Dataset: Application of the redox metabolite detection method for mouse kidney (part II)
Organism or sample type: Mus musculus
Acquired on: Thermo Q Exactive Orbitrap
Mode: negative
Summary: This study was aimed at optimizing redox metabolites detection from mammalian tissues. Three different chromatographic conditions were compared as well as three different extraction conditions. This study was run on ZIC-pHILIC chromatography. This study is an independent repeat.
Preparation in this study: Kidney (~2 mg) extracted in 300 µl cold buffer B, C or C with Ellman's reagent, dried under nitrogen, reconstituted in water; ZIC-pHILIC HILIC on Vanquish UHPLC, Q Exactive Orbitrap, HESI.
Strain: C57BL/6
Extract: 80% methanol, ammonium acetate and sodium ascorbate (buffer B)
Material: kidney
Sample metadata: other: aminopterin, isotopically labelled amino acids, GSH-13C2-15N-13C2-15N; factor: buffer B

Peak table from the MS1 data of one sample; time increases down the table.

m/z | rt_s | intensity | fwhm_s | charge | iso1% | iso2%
360.888 | 883 | 4.8e4 | 16 | - | - | -
178.060 | 883 | 4.7e4 | 22 | - | - | -
96.960 | 883 | 4.6e4 | 13 | - | - | -
235.079 | 884 | 9.2e4 | 21 | - | - | -
180.958 | 885 | 1.7e5 | 365 | - | - | -
166.054 | 885 | 1.4e5 | 63 | - | - | -
239.871 | 885 | 7.0e4 | 15 | - | - | -
224.083 | 885 | 6.6e4 | 13 | - | - | -
185.118 | 885 | 6.0e4 | 73 | - | - | -
150.002 | 885 | 5.1e4 | 48 | - | - | -
212.879 | 885 | 4.9e4 | 60 | - | - | -
278.850 | 885 | 4.8e4 | 19 | - | - | -
131.083 | 886 | 1.3e5 | 21 | - | - | -
174.108 | 886 | 9.0e4 | 19 | - | - | -
96.977 | 888 | 1.8e5 | 36 | - | - | -
198.954 | 888 | 1.6e5 | 348 | - | - | -
116.960 | 888 | 1.5e5 | 360 | - | - | -
244.906 | 888 | 9.6e4 | 97 | - | - | -
216.854 | 888 | 9.2e4 | 51 | - | - | -
276.932 | 888 | 8.0e4 | 25 | - | - | -
315.894 | 888 | 7.7e4 | 7 | - | - | -
368.871 | 888 | 7.1e4 | 67 | - | - | -
238.913 | 888 | 6.1e4 | 3 | - | - | -
239.140 | 888 | 5.3e4 | 22 | - | - | -
234.932 | 888 | 4.7e4 | 5 | - | - | -
188.954 | 888 | 4.6e4 | 39 | - | - | -
94.993 | 889 | 3.3e5 | 87 | - | - | -
237.871 | 889 | 1.1e5 | 33 | - | - | -
169.087 | 889 | 6.3e4 | 16 | - | - | -
160.936 | 889 | 5.6e4 | 25 | - | - | -
122.025 | 889 | 5.1e4 | 46 | - | - | -
220.147 | 889 | 4.9e4 | 8 | - | - | -
138.911 | 891 | 2.2e5 | 120 | - | - | -
118.933 | 891 | 1.1e5 | 147 | - | - | -
290.894 | 891 | 8.9e4 | 9 | 1 | 23 | -
301.051 | 891 | 8.1e4 | 20 | - | - | -
229.062 | 891 | 5.3e4 | 7 | - | - | -
280.207 | 891 | 5.0e4 | 7 | - | - | -
140.978 | 892 | 2.7e5 | 288 | - | - | -
178.903 | 892 | 1.6e5 | 88 | - | - | -
244.875 | 892 | 1.3e5 | 12 | 1 | 13 | -
116.924 | 892 | 8.3e4 | 16 | - | - | -
192.920 | 892 | 5.3e4 | 33 | - | - | -
72.970 | 892 | 5.0e4 | 10 | - | - | -
306.897 | 892 | 4.8e4 | 20 | - | - | -
172.886 | 894 | 6.1e4 | 25 | - | - | -
351.861 | 894 | 5.4e4 | 6 | - | - | -
140.966 | 895 | 1.4e5 | 162 | - | - | -
99.926 | 895 | 8.9e4 | 33 | - | - | -
310.878 | 895 | 7.2e4 | 24 | - | - | -
296.883 | 895 | 5.8e4 | 5 | - | - | -
134.895 | 895 | 5.3e4 | 15 | - | - | -
238.870 | 897 | 1.2e5 | 12 | - | - | -
235.121 | 897 | 5.7e4 | 4 | - | - | -
284.867 | 897 | 5.3e4 | 13 | - | - | -
197.903 | 897 | 5.0e4 | 12 | - | - | -
175.025 | 897 | 4.8e4 | 9 | - | - | -
251.947 | 897 | 4.6e4 | 4 | - | - | -
107.050 | 900 | 6.0e4 | 13 | - | - | -
268.924 | 901 | 5.4e4 | 7 | - | - | -
176.895 | 903 | 5.7e4 | 52 | - | - | -
116.924 | 904 | 6.9e4 | 12 | - | - | -
221.182 | 904 | 5.3e4 | 4 | - | - | -
141.056 | 904 | 4.9e4 | 19 | - | - | -
87.045 | 906 | 2.3e5 | 311 | - | - | -
122.033 | 906 | 5.0e4 | 36 | - | - | -
334.896 | 907 | 1.0e5 | 6 | - | - | -
182.009 | 907 | 5.4e4 | 25 | - | - | -
103.040 | 907 | 4.8e4 | 21 | - | - | -
135.971 | 910 | 2.3e5 | 40 | - | - | -
143.916 | 910 | 1.6e5 | 130 | - | - | -
105.936 | 913 | 1.2e5 | 112 | - | - | -
187.061 | 913 | 5.7e4 | 39 | - | - | -
200.174 | 915 | 6.5e4 | 22 | - | - | -
107.934 | 915 | 6.0e4 | 45 | - | - | -
170.028 | 915 | 5.8e4 | 13 | - | - | -
116.933 | 915 | 5.3e4 | 15 | - | - | -
400.869 | 915 | 4.8e4 | 7 | - | - | -
352.895 | 918 | 4.9e4 | 9 | - | - | -
137.024 | 918 | 4.7e4 | 25 | - | - | -
96.977 | 919 | 1.6e5 | 7 | - | - | -
176.895 | 919 | 4.8e4 | 24 | - | - | -
116.924 | 922 | 6.5e4 | 6 | - | - | -
234.945 | 922 | 5.5e4 | 3 | - | - | -
161.046 | 922 | 5.1e4 | 9 | - | - | -
94.993 | 924 | 3.7e5 | 39 | - | - | -
155.071 | 924 | 5.2e4 | 40 | - | - | -
166.054 | 925 | 1.2e5 | 81 | - | - | -
183.103 | 925 | 5.2e4 | 79 | - | - | -
388.854 | 925 | 4.7e4 | 6 | - | - | -
169.087 | 927 | 8.7e4 | 28 | - | - | -
127.040 | 927 | 5.2e4 | 127 | - | - | -
194.915 | 927 | 4.9e4 | 6 | - | - | -
141.092 | 928 | 6.5e4 | 246 | - | - | -
242.873 | 928 | 6.5e4 | 10 | - | - | -
159.066 | 928 | 5.3e4 | 39 | - | - | -
199.098 | 928 | 4.6e4 | 36 | - | - | -
240.871 | 930 | 1.6e5 | 33 | - | - | -
116.933 | 930 | 6.9e4 | 22 | - | - | -
172.886 | 930 | 5.3e4 | 25 | - | - | -
